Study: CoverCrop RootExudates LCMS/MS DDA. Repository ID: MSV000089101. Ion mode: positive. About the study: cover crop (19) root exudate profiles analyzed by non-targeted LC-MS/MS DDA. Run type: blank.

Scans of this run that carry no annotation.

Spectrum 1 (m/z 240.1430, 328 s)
184.1131 23
185.1189 7
210.1277 99
210.1394 25
211.1276 9
211.1369 27
212.1424 7
224.1446 47
225.1528 100
226.1599 13

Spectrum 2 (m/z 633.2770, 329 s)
120.0812 72
146.0590 9
176.0710 54
277.1551 100
277.1689 15
278.1559 14
295.1481 17
321.1257 10
452.2203 15
633.2864 10

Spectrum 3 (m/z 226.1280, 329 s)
156.0828 8
170.1008 7
184.1162 8
196.1129 95
197.1143 9
197.1237 9
210.1287 95
211.1361 100
212.1466 9
224.1493 10

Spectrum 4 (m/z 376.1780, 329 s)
112.1186 42
123.0895 59
135.0861 41
276.1635 100
294.1696 49
319.1376 40
358.1741 42
358.2425 44
359.1931 60
376.1776 60

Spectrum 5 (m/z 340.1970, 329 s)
100.1130 21
112.1147 5
147.0811 38
171.0888 5
223.1102 5
240.0980 6
240.1085 7
241.1239 100
242.1269 7
258.1120 6

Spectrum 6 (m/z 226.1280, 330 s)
79.0567 4
81.0713 5
170.0985 6
182.0944 3
184.1129 8
196.1129 54
197.1205 10
210.1276 45
211.1365 100
212.1458 8

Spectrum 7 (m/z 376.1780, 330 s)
83.0879 44
132.0637 52
135.0806 100
172.1252 48
210.1570 43
244.1790 58
249.1168 59
294.1895 43
317.1393 77
340.1841 45

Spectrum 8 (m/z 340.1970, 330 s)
83.0831 3
136.0783 3
147.0820 3
164.0696 7
222.0912 3
240.1032 100
241.1078 14
241.1261 8
258.1135 58
259.1183 6

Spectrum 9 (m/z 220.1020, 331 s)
77.0401 4
93.0323 4
95.0497 15
105.0760 2
119.0860 4
120.0448 2
121.0294 100
122.0313 5
123.0847 2
138.0563 13

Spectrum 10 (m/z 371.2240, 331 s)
83.0860 24
109.1036 21
133.1042 25
139.1101 28
147.1212 17
175.1095 17
193.1223 100
194.1329 15
211.1331 81
290.1813 15

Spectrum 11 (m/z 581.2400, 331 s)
85.0698 12
184.0745 13
210.1519 13
305.1726 14
349.1865 100
350.1875 14
403.2666 28
409.1565 16
563.2472 13
564.2709 20

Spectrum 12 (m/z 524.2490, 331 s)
112.1092 29
127.0409 21
159.0804 19
177.0941 20
297.1763 27
334.1712 19
379.1836 20
488.3427 19
507.3114 20
524.2489 100

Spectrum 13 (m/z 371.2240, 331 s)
81.0332 15
111.0809 9
147.1203 11
157.1039 12
193.1249 100
194.1289 11
211.1371 89
212.1381 15
215.0590 9
293.2136 21

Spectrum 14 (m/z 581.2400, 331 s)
112.1147 11
184.0740 7
210.1475 12
349.1846 41
349.1999 17
474.2084 9
524.2697 18
564.3143 9
573.2838 8
581.2448 100

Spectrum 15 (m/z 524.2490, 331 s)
106.0524 72
112.1120 100
133.0950 68
159.0301 57
165.0985 59
267.1507 56
331.1971 57
365.2585 78
506.3563 92
507.2517 56

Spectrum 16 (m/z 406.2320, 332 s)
112.1144 100
120.0822 37
137.1006 44
153.0758 47
179.1142 33
223.0938 35
325.1737 34
347.1429 36
365.1542 31
365.2012 55

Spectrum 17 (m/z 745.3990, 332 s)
136.0836 1
362.2842 1
407.2111 1
434.2829 1
614.8964 2
629.4733 1
672.3595 1
707.3737 1
728.2928 2
745.4027 100

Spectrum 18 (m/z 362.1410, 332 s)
107.0885 38
157.0896 51
160.1293 34
199.1000 99
247.0538 73
275.1624 100
317.1725 61
321.1329 39
321.1651 32
345.1660 33

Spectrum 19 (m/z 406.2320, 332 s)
112.1133 98
130.0746 57
157.0543 52
176.1121 45
247.0764 100
293.1913 44
363.2222 46
388.2209 56
388.2696 52
406.2297 45

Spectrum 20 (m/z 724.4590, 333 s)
113.0987 31
133.0809 34
133.0882 79
177.1096 30
177.1172 36
231.1539 28
275.1884 40
707.4407 100
707.4749 28
708.4565 31

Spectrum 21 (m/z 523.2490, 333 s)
81.0501 68
112.1202 71
130.0555 80
176.1516 100
235.1763 62
296.1706 66
351.2079 61
377.2465 85
451.2871 60
481.2203 64

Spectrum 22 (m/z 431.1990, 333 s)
123.0849 96
272.0589 60
304.1648 100
350.2059 89
350.2450 72
371.1674 76
386.0924 71
389.1997 81
413.1982 75
413.2524 60

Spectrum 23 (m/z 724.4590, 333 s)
89.0592 14
133.0856 75
177.1113 37
231.1609 18
275.1863 27
319.2188 17
707.4437 100
707.4932 14
708.4512 21
724.4495 18

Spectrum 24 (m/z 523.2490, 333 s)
112.1130 100
129.0682 48
290.1915 63
380.1636 51
393.2249 44
424.2004 44
463.2339 55
481.7690 83
494.7941 51
506.3224 81

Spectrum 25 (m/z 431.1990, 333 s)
112.1181 80
155.1135 68
191.1171 95
199.1039 60
212.1084 74
253.0899 92
320.1904 58
345.1550 100
355.0860 87
389.8156 59

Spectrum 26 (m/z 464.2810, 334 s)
112.1131 100
138.1031 30
180.1068 41
205.1231 50
282.1151 31
305.2233 35
336.2579 49
402.2220 35
447.2439 41
447.2856 56

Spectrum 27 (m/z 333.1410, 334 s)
107.0436 41
107.0512 63
107.0574 29
109.0660 100
114.0896 34
165.0896 40
167.0728 32
189.0902 26
191.1114 27
251.1775 59

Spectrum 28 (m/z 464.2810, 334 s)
95.0921 53
112.1112 50
202.1204 58
336.2677 78
350.2816 49
405.2021 53
405.2415 74
421.3104 60
428.1533 63
447.2478 100

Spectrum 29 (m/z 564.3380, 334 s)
184.0761 60
258.1228 56
301.1430 63
406.7144 51
436.1674 50
454.3113 59
466.2603 66
494.7309 100
523.3474 65
546.2985 61

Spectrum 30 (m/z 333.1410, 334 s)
107.0480 100
109.0662 93
135.0829 29
151.0842 36
151.0923 29
165.0898 25
199.1597 26
222.1492 26
251.1785 45
252.1900 37

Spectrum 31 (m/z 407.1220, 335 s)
109.1022 47
112.1085 100
123.0825 68
157.0946 44
204.0911 45
225.1517 80
260.1695 43
319.1992 68
345.2086 55
390.2333 45

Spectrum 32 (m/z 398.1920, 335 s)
83.0881 72
112.1139 65
121.1076 60
167.0669 53
180.1114 56
196.1403 55
249.1582 100
299.1485 54
316.1914 55
380.2685 78

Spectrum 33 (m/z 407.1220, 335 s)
112.1136 54
133.1027 46
138.0575 34
239.0859 39
249.1494 38
321.1903 36
347.2111 36
389.1875 43
389.2076 100
390.1930 47

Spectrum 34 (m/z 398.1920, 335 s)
91.0587 43
112.1137 76
123.0832 100
160.1205 55
165.0656 55
167.0722 43
228.1223 52
235.1757 43
287.1616 50
362.2415 92

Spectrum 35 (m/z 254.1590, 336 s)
129.0790 2
172.1129 100
173.1123 18

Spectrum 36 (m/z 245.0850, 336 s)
103.0537 96
105.0702 60
120.0476 65
123.0816 91
123.0890 100
143.0900 95
160.0849 64
163.1344 81
164.0712 71
172.1145 92

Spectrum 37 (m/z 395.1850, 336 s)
89.0583 62
112.1169 100
125.0610 58
205.1520 75
232.1239 64
244.0966 60
296.0869 66
355.2081 62
377.2155 82
377.2311 64

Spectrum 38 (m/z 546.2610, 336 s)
112.1125 45
278.1647 32
305.1196 31
306.2293 35
361.1566 37
446.2640 28
459.2410 40
481.6874 29
529.2911 100
531.6672 31

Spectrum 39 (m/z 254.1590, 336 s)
107.0550 2
130.0800 2
157.0907 2
171.1077 2
172.1126 100
173.1074 5
173.1171 11
196.0603 2
219.1649 2
228.1228 2

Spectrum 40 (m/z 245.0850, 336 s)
123.0806 70
135.1065 89
157.1006 51
163.1291 60
164.1469 100
170.1010 66
173.0378 45
216.0973 45
227.1561 66
229.0989 45

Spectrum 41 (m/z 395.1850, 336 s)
112.1107 68
115.0675 29
123.0862 40
147.1214 27
177.1012 25
240.0124 27
267.1353 25
289.1408 29
355.2070 100
378.1999 43

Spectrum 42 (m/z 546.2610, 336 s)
133.0575 46
284.1929 44
367.1912 48
367.2209 72
375.2645 47
497.3701 100
506.2120 43
521.3306 51
528.3353 53
529.3317 44

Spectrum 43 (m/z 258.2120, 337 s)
58.0714 4
98.0995 3
100.1103 46
100.1171 44
101.1203 4
123.0845 3
133.0782 4
142.1610 100
143.1618 4
160.1105 5

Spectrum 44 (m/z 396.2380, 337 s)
106.0703 31
112.1179 31
123.0820 30
227.1858 33
235.1302 36
338.1629 44
355.1979 100
378.2929 33
379.2071 34
396.2337 55

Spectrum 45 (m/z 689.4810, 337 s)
135.0855 51
174.0875 50
335.1842 50
444.2221 89
456.2060 75
457.2395 82
572.2560 63
606.2302 82
650.3705 100
673.3905 58

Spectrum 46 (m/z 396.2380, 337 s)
112.1149 100
137.0995 42
235.1359 52
279.1601 28
315.1617 42
335.2054 49
354.1994 30
355.2004 89
379.2034 48
396.2415 59

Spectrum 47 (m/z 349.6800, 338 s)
72.0806 18
84.0814 21
112.1159 18
118.0665 48
129.1045 15
135.0696 24
136.0802 11
146.0609 100
291.1661 12
293.1387 12

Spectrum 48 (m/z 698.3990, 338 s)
146.0601 18
173.0901 5
226.1779 7
226.1870 7
292.1629 18
293.1714 6
473.2377 18
474.2609 6
517.3395 100
518.3448 27

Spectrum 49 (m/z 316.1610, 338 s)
95.0478 8
107.0485 15
107.0554 8
112.0795 8
133.0150 9
135.0825 100
153.0719 15
189.0911 12
190.0983 9
235.1450 33

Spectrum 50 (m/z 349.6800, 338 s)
72.0812 35
84.0823 19
91.0548 14
118.0654 46
118.0748 12
119.0532 13
129.1043 12
146.0590 100
146.0674 31
147.1123 14

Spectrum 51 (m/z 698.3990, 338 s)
146.0610 17
147.1118 9
226.1787 15
292.1681 20
293.1722 5
473.2411 28
474.2576 7
517.3378 100
518.3412 26
518.3588 7

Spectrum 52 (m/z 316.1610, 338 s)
107.0504 20
123.0802 13
135.0796 46
135.0885 48
135.1167 19
217.1365 16
235.1450 100
254.2014 17
270.1866 18
275.1245 17

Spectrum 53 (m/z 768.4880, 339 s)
89.0588 20
133.0848 83
133.0914 48
177.1120 24
231.1573 19
751.4706 100
751.4908 41
752.4618 39
752.4831 31
768.4905 37

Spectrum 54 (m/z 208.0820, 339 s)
84.9617 32
152.0636 11
165.0712 35
191.0802 5
192.0781 12
192.0888 15
193.0897 100
194.0915 6
194.1005 6
206.0978 12

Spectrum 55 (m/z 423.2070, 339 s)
91.0568 21
112.1143 38
119.0939 19
279.1662 36
309.0757 21
365.1958 20
365.2382 21
405.2278 28
405.2469 19
423.2044 100

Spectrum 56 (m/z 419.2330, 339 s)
112.1147 51
177.1011 68
185.1060 65
219.1524 52
221.1392 77
257.1958 100
316.1227 70
328.1607 47
361.1693 73
402.1959 48

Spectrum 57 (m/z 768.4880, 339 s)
89.0621 53
133.0859 100
177.1114 40
221.1375 24
275.1843 32
286.1586 26
571.1983 28
751.4692 78
752.4732 31
768.4948 55

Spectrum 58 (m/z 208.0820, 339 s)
84.9606 21
152.0598 11
152.0690 9
165.0656 9
165.0733 25
192.0804 21
193.0890 100
194.0890 7
194.0984 7
206.0960 14

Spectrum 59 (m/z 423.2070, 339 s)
112.1139 100
112.1232 39
153.0931 37
178.0847 37
212.1712 40
223.1581 51
251.1328 47
361.2073 31
382.2483 39
405.2190 61

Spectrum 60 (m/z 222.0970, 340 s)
165.0687 7
166.0801 7
191.0812 3
206.0920 8
206.1035 8
207.1039 100
208.1103 12

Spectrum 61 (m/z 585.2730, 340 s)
120.0817 40
146.0652 9
156.1417 6
184.1335 38
221.0926 100
222.0954 7
303.2048 4
329.1878 4
404.2152 5
585.2648 5

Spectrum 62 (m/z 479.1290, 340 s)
149.0215 4
189.0583 2
207.0651 20
229.0545 2
265.1072 100
266.1128 17
375.1101 3
461.2558 2
461.3062 3
462.3088 2

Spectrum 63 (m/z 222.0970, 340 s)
165.0721 8
166.0767 3
179.0844 4
191.0740 3
206.0981 18
207.1052 100
208.1095 14
220.1097 4

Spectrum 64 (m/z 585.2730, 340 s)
120.0811 34
146.0641 8
156.1379 8
164.0719 5
184.1343 24
203.0873 6
221.0931 100
222.0955 5
303.2090 7
329.1874 7

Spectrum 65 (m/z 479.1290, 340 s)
189.0575 3
207.0650 11
207.0764 6
215.0527 4
215.0645 3
265.1084 100
266.1128 17
375.1140 2
461.1496 2
462.2694 3

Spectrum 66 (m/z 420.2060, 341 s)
112.1136 57
135.0921 57
149.0268 100
189.0490 83
193.1325 62
232.1887 48
283.1411 54
343.2540 47
363.1945 53
403.2223 48

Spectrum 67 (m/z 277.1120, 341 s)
113.0707 41
118.0626 32
123.0825 60
157.1063 37
178.1215 71
178.1323 55
187.1187 32
195.1482 67
195.1558 64
201.0486 100

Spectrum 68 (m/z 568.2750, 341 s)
185.0970 32
245.0944 100
246.0998 39
282.2118 37
428.2154 28
493.1773 61
494.1667 34
550.3259 37
551.2695 31
551.3438 51

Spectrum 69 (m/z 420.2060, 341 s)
112.1128 100
132.0893 53
277.1996 58
305.2007 44
321.1389 64
333.2058 48
333.2203 52
363.1435 55
379.1706 52
402.2332 47

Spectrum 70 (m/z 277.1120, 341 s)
113.0742 71
146.0947 51
147.0883 30
148.1189 40
160.1225 36
178.1255 66
195.1489 100
195.9245 44
222.0718 29
236.1311 45

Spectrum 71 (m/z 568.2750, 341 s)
110.1115 21
135.0837 26
235.1949 16
241.1727 17
245.1003 100
247.0843 23
428.2148 22
455.1806 17
527.2423 19
550.3539 17

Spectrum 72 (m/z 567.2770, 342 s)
112.1126 27
112.1176 15
123.0779 14
152.0473 17
237.0804 22
245.0974 100
269.1308 27
351.1987 15
408.1715 16
538.2967 24

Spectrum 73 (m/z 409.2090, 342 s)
112.1123 69
126.1004 59
146.0611 56
221.0853 53
237.1118 51
246.1478 66
347.2313 76
351.1825 100
352.2826 52
391.2113 50

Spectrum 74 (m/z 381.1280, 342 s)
112.1203 100
121.0295 64
195.0988 39
253.1391 40
300.1549 54
318.1907 39
346.2352 41
363.1687 39
363.2134 39
364.2559 56

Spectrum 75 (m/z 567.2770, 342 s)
112.1114 29
245.0930 27
245.1054 47
337.0733 25
356.6505 35
458.2125 29
496.2804 26
543.2350 34
550.3378 39
567.2711 100

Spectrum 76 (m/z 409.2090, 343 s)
112.1166 57
126.1347 63
146.0624 49
194.1320 100
214.1545 49
295.1988 61
310.1393 43
333.2131 46
391.1733 51
392.2237 50

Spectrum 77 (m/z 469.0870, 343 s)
112.1119 7
114.0950 12
193.0501 48
237.0750 100
237.0902 25
238.0688 6
238.0805 8
247.1168 5
328.1606 7
415.7440 5

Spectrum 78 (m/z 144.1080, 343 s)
91.0578 19
105.0699 13
115.0541 100
116.0606 22
116.0672 13
127.0552 14
128.0611 24
129.0703 23
130.0649 16
130.0884 24

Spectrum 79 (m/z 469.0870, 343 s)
112.1116 9
123.1126 8
149.0229 20
193.0508 43
194.0620 8
196.1422 8
237.0762 100
238.0762 14
293.2102 10
425.2849 8

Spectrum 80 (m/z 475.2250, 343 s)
112.1088 81
176.1027 59
176.9963 60
273.1417 61
280.0573 100
396.1670 60
457.2107 71
458.2523 88
458.3219 65
463.7753 85

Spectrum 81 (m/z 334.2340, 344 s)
105.0738 15
119.0859 36
131.0817 15
131.0895 21
159.1173 100
175.1544 21
177.1253 32
199.1570 19
235.1830 20
293.1695 28

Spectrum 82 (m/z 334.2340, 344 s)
133.1019 32
135.0824 28
135.1159 25
159.1166 100
160.1232 31
173.1356 30
177.1305 47
235.1457 28
257.1261 23
277.1468 25

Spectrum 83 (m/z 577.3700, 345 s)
89.0607 60
133.0818 58
133.0930 48
152.1174 37
155.0982 42
168.1083 37
177.1118 100
362.2254 33
367.1716 39
511.7754 33

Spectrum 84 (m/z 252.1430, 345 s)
195.1051 19
196.1153 16
208.1182 11
209.1222 8
210.1265 17
222.1285 100
223.1274 9
223.1382 26
236.1476 13
237.1508 22

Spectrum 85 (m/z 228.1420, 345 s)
157.0872 8
171.1026 23
171.1129 10
184.1129 31
185.1209 100
186.1243 18
198.1318 34
199.1358 33
212.1432 16
213.1587 10

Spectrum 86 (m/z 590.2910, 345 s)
111.0390 60
133.0965 61
172.1232 89
178.1241 87
209.1210 100
279.1684 69
335.1720 66
415.3030 65
450.2318 88
519.7333 74

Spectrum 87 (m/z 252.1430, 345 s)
196.1142 12
208.1135 12
209.1207 10
209.1281 18
210.1322 22
222.1292 100
223.1328 30
223.1414 10
236.1471 13
237.1541 19

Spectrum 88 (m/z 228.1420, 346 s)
157.0975 6
170.1013 11
171.1075 41
184.1120 31
184.1206 14
185.1214 100
186.1257 10
198.1278 38
199.1365 27
213.1537 14

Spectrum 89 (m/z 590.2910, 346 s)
123.1261 83
322.1249 74
338.1589 82
385.2053 77
428.2151 100
450.2242 91
560.8111 67
572.3500 61
573.2842 70
574.1409 65

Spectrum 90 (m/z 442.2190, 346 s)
107.0493 25
109.0658 59
113.0603 32
153.0564 31
165.0913 100
167.0695 49
259.1362 87
285.1128 28
339.1641 26
357.1722 66

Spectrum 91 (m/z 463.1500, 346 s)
121.1089 67
152.1367 75
183.1088 76
191.1099 59
237.1354 67
271.1063 57
365.3263 100
405.1832 65
421.3082 64
423.2184 66

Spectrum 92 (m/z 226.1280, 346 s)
182.0966 6
184.1150 8
196.1116 15
196.1243 4
197.1212 6
210.1281 100
211.1367 65
212.1413 4
224.1371 4
224.1476 4

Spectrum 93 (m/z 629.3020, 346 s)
112.1133 23
120.0832 57
120.0912 47
146.0514 20
184.1339 72
265.1191 100
327.1212 59
404.0813 21
412.1451 19
601.2819 19

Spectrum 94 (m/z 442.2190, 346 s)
107.0514 18
109.0673 39
113.0594 20
153.0551 32
165.0927 100
167.0720 55
247.0975 14
259.1345 48
339.1622 29
357.1729 47

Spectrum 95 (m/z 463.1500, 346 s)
112.1122 72
135.0815 65
176.0768 73
178.0911 58
188.1232 72
237.1686 97
325.9325 72
367.1974 100
419.3307 64
445.2970 59

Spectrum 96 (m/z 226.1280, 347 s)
79.0560 3
179.0827 3
182.0933 4
184.1117 11
185.1224 7
196.1129 18
197.1239 9
210.1288 100
211.1340 55
212.1447 7

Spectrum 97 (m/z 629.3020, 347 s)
120.0799 31
120.0869 31
146.0617 24
146.0677 38
184.1282 28
265.1174 100
302.1721 31
451.8314 22
601.2686 40
611.2557 39

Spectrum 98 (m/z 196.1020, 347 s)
72.9395 6
82.0306 48
83.0883 6
114.0561 100
115.0576 7
179.0664 5
181.0666 6
181.0908 13
182.0939 4
196.1050 5

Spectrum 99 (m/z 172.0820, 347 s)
115.0518 17
115.0603 15
116.0633 29
128.0638 15
129.0726 22
142.0661 13
156.0787 53
156.0871 19
157.0899 100
158.0865 13

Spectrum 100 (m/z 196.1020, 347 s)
72.0844 10
82.0300 82
83.0882 7
113.9685 9
114.0537 100
114.0648 39
130.0659 7
156.0993 10
167.0949 21
181.0902 15

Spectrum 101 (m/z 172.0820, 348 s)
115.0556 23
127.0635 12
128.0620 27
128.0679 20
129.0627 11
129.0724 19
130.0698 15
143.0836 19
156.0854 47
157.0899 100

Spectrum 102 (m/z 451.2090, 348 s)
95.0937 33
112.1137 60
135.0824 35
273.1001 26
297.0997 35
333.1499 31
433.2108 28
433.2647 32
434.2735 32
451.2067 100

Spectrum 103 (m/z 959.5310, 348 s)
421.3470 28
439.3571 78
440.3605 22
457.3679 100
458.3734 19
597.3826 13
615.3919 22
633.4000 12
813.4610 15
814.4716 8

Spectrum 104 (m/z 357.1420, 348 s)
95.0522 44
105.0776 29
107.0499 76
109.0665 100
131.0509 33
147.0821 23
165.0907 85
201.0977 24
243.1003 39
276.0997 23

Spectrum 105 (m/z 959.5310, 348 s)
421.3481 29
439.3576 84
440.3596 17
457.3679 100
458.3741 27
597.3773 11
615.3914 26
616.3911 10
633.4103 11
813.4577 14

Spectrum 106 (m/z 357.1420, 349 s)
107.0501 66
109.0657 100
131.0509 26
135.0406 36
147.1077 32
153.0606 47
165.0977 82
201.0874 32
243.1027 52
257.1070 28

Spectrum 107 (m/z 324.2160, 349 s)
119.0858 13
123.1199 22
137.0960 20
137.1326 59
138.1365 12
139.0765 13
165.1313 24
183.1396 100
225.1493 11
281.1951 13

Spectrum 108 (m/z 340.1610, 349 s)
112.1122 8
122.0242 81
204.1040 14
227.1202 5
240.1037 100
241.1075 14
258.1132 12
322.1718 7
322.1888 14
323.1857 8

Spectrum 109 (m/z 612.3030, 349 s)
86.1034 44
133.1008 45
156.1048 45
179.0514 46
209.1375 46
352.1704 53
411.2330 48
435.2098 88
529.3223 100
594.3606 47

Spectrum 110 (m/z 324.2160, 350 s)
95.0875 14
100.1104 18
123.0837 30
123.1169 19
135.0817 12
137.1335 50
139.0781 15
165.1257 13
165.1339 21
183.1391 100

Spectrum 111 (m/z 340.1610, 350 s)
83.0889 11
93.0765 9
112.1131 16
122.0254 100
240.1037 94
241.1049 20
258.1143 9
258.1717 12
259.1440 11
322.1813 30

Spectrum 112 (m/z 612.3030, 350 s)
120.0802 90
156.1109 96
181.1758 56
279.1589 62
325.1399 49
448.2419 53
465.2370 100
468.2143 54
564.3004 57
594.3470 55

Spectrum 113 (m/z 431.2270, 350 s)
83.0911 41
112.1111 48
135.0926 42
219.1604 32
250.1177 53
261.1358 33
349.2321 46
414.2607 33
414.2957 28
431.2240 100

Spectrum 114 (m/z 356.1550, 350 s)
100.1122 17
105.0341 24
112.1125 30
243.1258 19
255.1174 28
257.1662 100
274.0863 26
274.1449 25
274.1801 21
285.1410 21

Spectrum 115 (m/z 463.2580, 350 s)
112.1088 70
276.1730 33
344.1812 39
361.2540 35
381.4555 30
399.2329 37
423.1921 36
446.2760 32
446.2981 34
463.2554 100

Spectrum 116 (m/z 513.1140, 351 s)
143.1080 4
193.0566 11
207.0690 4
237.0734 13
237.0886 11
238.0854 5
365.1208 100
366.1288 17
438.3377 4
488.8159 5

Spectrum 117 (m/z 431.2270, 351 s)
112.1216 100
135.0824 87
163.1155 61
365.1769 73
373.1664 64
391.1389 73
391.1643 82
413.2113 76
414.1999 88
414.2317 62

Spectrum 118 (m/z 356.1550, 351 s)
81.0799 11
135.0621 10
175.0938 20
180.0764 10
257.1645 100
257.1779 22
258.1709 20
258.1831 14
274.1798 18
311.1405 13
